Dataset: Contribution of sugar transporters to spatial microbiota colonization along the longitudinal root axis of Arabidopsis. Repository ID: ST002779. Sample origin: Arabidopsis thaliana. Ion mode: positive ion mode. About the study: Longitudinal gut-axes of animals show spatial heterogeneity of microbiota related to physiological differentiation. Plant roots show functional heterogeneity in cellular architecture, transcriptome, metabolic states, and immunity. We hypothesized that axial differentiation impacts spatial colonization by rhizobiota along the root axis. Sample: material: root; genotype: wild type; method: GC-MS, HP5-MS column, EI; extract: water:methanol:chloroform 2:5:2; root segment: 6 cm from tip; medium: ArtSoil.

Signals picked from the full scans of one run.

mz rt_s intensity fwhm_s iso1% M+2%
145.096 1401 4.5e4 2 - -
79.048 1401 4.2e4 2 - -
379.322 1401 4.2e4 2 31 5
119.081 1401 4.2e4 2 - -
147.109 1401 4.0e4 2 16 -
91.051 1401 3.8e4 2 14 -
107.082 1401 3.4e4 2 - -
95.082 1401 3.4e4 2 - -
93.067 1401 3.3e4 2 - -
355.323 1401 3.0e4 2 25 -
83.083 1401 1.4e5 2 8 -
484.393 1401 1.1e5 2 39 11
105.066 1401 4.6e4 2 15 -
253.186 1401 3.4e4 2 - -
396.362 1425 2.3e5 2 31 5
357.340 1425 1.4e5 2 27 4
129.069 1425 1.4e5 2 16 -
486.409 1425 1.1e5 2 39 11
73.045 1425 1.1e5 3 9 -
381.339 1425 8.1e4 2 29 5
95.082 1425 5.9e4 2 9 -
145.096 1425 5.6e4 2 - -
105.066 1425 5.4e4 2 - -
121.097 1425 5.2e4 2 17 -
119.081 1425 5.1e4 2 - -
81.067 1425 5.0e4 2 9 -
255.202 1425 4.9e4 2 22 -
107.082 1425 4.6e4 2 - -
356.332 1425 4.4e4 2 - -
79.048 1425 4.2e4 2 - -
91.051 1425 4.0e4 2 - -
147.110 1425 3.8e4 2 - -
133.096 1425 3.7e4 2 - -
159.112 1425 3.7e4 2 - -
93.067 1425 3.6e4 2 - -
131.080 1425 3.4e4 2 - -
109.097 1425 3.4e4 2 13 -
161.127 1425 3.3e4 2 - -
361.156 1470 3.2e5 3 31 15
73.045 1470 1.1e5 5 8 -
437.188 1470 8.4e4 3 38 20
169.062 1470 3.7e4 3 16 8
217.099 1470 9.0e4 3 22 9
204.093 1470 6.1e4 3 23 10
321.110 1478 3.8e4 3 27 11
